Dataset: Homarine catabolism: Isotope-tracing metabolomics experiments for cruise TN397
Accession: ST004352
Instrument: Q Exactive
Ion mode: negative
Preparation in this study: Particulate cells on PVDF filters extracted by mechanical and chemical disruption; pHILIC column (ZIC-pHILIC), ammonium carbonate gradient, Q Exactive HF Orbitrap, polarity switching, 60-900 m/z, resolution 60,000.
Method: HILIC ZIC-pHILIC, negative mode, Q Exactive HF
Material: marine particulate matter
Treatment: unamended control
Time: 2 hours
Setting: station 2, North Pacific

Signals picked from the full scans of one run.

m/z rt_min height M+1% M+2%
132.039 0.52 5.3e4 - -
221.154 0.52 4.5e4 - -
137.071 0.53 5.5e4 - -
124.006 0.56 4.2e4 - -
144.056 0.59 2.1e5 - -
249.970 0.59 1.9e5 - -
170.996 0.59 5.7e4 - -
92.013 0.59 4.2e4 - -
61.037 0.61 7.7e4 - -
159.067 0.62 3.8e5 - -
96.056 0.62 3.6e5 - -
186.078 0.62 3.5e5 - -
135.067 0.62 2.8e5 - -
177.077 0.62 2.5e5 - -
134.071 0.62 2.2e5 - -
61.115 0.62 1.9e5 - -
161.082 0.62 1.9e5 - -
94.040 0.62 1.5e5 - -
200.094 0.62 1.4e5 - -
184.062 0.62 1.2e5 - -
117.020 0.62 1.2e5 - -
191.093 0.62 1.2e5 - -
199.073 0.62 1.1e5 - -
174.067 0.62 1.1e5 - -
112.051 0.62 9.4e4 - -
146.054 0.62 8.1e4 - -
143.035 0.62 7.4e4 - -
146.046 0.62 7.3e4 - -
176.082 0.62 6.6e4 - -
149.082 0.62 6.4e4 - -
159.030 0.62 5.2e4 - -
229.084 0.62 5.1e4 - -
187.073 0.62 5.0e4 - -
129.030 0.62 4.9e4 - -
238.128 0.62 4.8e4 - -
119.048 0.62 4.2e4 - -
76.987 0.64 4.3e5 - -
157.011 0.64 6.0e4 - -
99.008 0.65 4.6e4 - -
115.014 0.65 4.4e4 - -
227.202 0.67 4.3e4 - -
124.087 0.67 4.2e4 - -
209.949 0.68 5.2e4 - -
249.178 0.75 5.7e4 - -
239.113 0.75 5.2e4 - -
97.003 0.75 4.6e4 - -
61.017 0.76 5.0e5 - -
61.027 0.76 1.0e5 - -
155.035 0.76 8.5e4 - -
239.140 0.76 7.7e4 - -
201.089 0.76 7.0e4 - -
119.048 0.76 5.6e4 - -
131.043 0.76 5.5e4 - -
147.056 0.76 4.4e4 - -
243.100 0.76 4.0e4 - -
80.011 0.78 4.2e4 - -
99.008 0.79 5.0e4 - -
115.014 0.81 4.1e4 - -
122.035 0.82 4.8e5 - -
134.071 0.82 2.8e5 - -
160.062 0.82 1.7e5 - -
213.089 0.82 1.3e5 - -
146.046 0.82 1.2e5 - -
117.020 0.82 1.1e5 - -
188.057 0.82 1.0e5 - -
149.082 0.82 8.7e4 - -
193.073 0.82 8.5e4 - -
203.093 0.82 8.2e4 - -
211.073 0.82 7.4e4 - -
178.061 0.82 6.8e4 - -
137.054 0.82 6.5e4 - -
218.104 0.82 6.3e4 - -
164.057 0.82 5.6e4 - -
179.057 0.82 5.5e4 - -
134.054 0.82 5.2e4 - -
158.035 0.82 5.1e4 - -
98.955 0.85 5.1e4 - -
187.098 0.87 4.8e4 - -
124.059 0.87 4.1e4 - -
311.169 0.90 4.7e4 - -
126.030 0.91 4.7e4 - -
173.046 0.93 1.2e5 - -
93.019 0.93 6.2e4 - -
151.050 0.93 6.0e4 - -
152.082 0.93 4.7e4 - -
108.044 0.93 4.4e4 - -
79.956 0.95 4.3e4 - -
61.004 0.96 6.2e4 - -
99.055 0.96 5.8e4 - -
248.766 0.98 8.1e4 - -
211.912 0.98 5.6e4 - -
85.003 0.98 5.3e4 - -
103.029 0.98 4.7e4 - -
97.003 0.98 4.2e4 - -
96.019 0.98 4.2e4 - -
249.178 0.99 7.1e4 - -
212.236 0.99 5.8e4 - -
473.283 0.99 5.0e4 - -
80.011 1.02 4.5e4 - -
157.011 1.05 5.7e4 - -
115.006 1.05 5.3e4 - -
227.010 1.05 4.4e4 - -
85.003 1.07 5.3e4 - -
124.059 1.08 4.7e4 - -
237.089 1.08 4.5e4 - -
61.002 1.10 1.0e5 - -
61.036 1.10 9.0e4 - -
83.043 1.10 5.9e4 - -
61.043 1.10 5.0e4 - -
218.105 1.10 4.2e4 - -
178.073 1.10 4.1e4 - -
96.019 1.11 4.5e4 - -
61.027 1.13 9.7e4 - -
211.073 1.13 5.5e4 - -
193.073 1.13 4.8e4 - -
179.057 1.13 4.7e4 - -
426.968 1.17 6.0e4 - -
122.035 1.19 4.3e5 - -
154.061 1.19 6.7e4 - -
191.057 1.19 5.5e4 - -
61.004 1.20 9.5e4 - -
265.148 1.20 8.8e4 - -
201.069 1.20 7.6e4 - -
61.036 1.22 9.4e4 - -
401.028 1.22 6.1e4 - -
238.128 1.22 5.7e4 - -
297.153 1.22 4.3e4 - -
298.943 1.23 3.8e5 - -
274.190 1.23 7.0e4 - -
251.202 1.25 1.4e5 - -
351.045 1.25 1.2e5 - -
365.060 1.25 5.0e4 - -
117.020 1.26 9.6e4 - -
337.015 1.26 5.7e4 - -
230.105 1.26 4.4e4 - -
98.966 1.28 3.6e5 - -
275.202 1.28 1.6e5 - -
133.040 1.28 1.2e5 - -
323.223 1.28 8.4e4 - -
343.228 1.28 6.6e4 - -
141.066 1.28 5.0e4 - -
85.003 1.28 4.9e4 - -
273.186 1.30 2.7e5 - -
225.186 1.30 2.6e5 - -
315.064 1.30 1.6e5 - -
301.048 1.30 1.5e5 - -
359.223 1.30 1.3e5 - -
94.040 1.30 1.1e5 - -
287.033 1.30 9.6e4 - -
169.051 1.30 7.5e4 - -
213.186 1.30 7.3e4 - -
134.059 1.30 6.4e4 - -
371.078 1.30 5.9e4 - -
103.029 1.30 5.6e4 - -
196.062 1.30 5.6e4 - -
227.003 1.30 4.1e4 - -
289.181 1.31 2.8e5 - -
309.171 1.31 2.3e5 - -
291.197 1.31 1.8e5 - -
221.154 1.31 1.1e5 - -
269.212 1.31 1.1e5 - -
317.212 1.31 1.0e5 - -
241.144 1.31 8.0e4 - -
139.937 1.31 7.0e4 - -
337.239 1.31 6.9e4 - -
353.010 1.31 6.8e4 - -
168.989 1.31 5.8e4 - -
331.059 1.31 4.7e4 - -
227.201 1.33 3.2e5 - -
237.035 1.33 1.5e5 - -
263.165 1.33 1.1e5 - -
239.129 1.33 9.7e4 - -
313.181 1.33 9.6e4 - -
223.170 1.33 9.6e4 - -
146.046 1.33 8.8e4 - -
249.185 1.33 8.6e4 - -
248.080 1.33 8.6e4 - -
121.059 1.33 6.3e4 - -
151.050 1.33 5.7e4 - -
61.001 1.34 5.0e5 - -
333.207 1.34 1.5e5 - -
215.165 1.34 7.1e4 - -
331.192 1.34 7.1e4 - -
126.030 1.34 5.8e4 - -
91.039 1.34 5.5e4 - -
311.168 1.34 4.7e4 - -
185.154 1.36 2.0e5 - -
61.998 1.36 1.3e5 - -
377.233 1.36 9.4e4 - -
187.073 1.36 6.9e4 - -
203.013 1.36 6.7e4 - -
124.003 1.36 5.8e4 - -
211.073 1.36 5.3e4 - -
201.089 1.36 5.1e4 - -
315.197 1.36 5.0e4 - -
154.061 1.36 4.2e4 - -
401.088 1.37 1.5e5 - -
274.048 1.37 1.3e5 - -
305.176 1.37 1.1e5 - -
179.071 1.37 9.6e4 - -
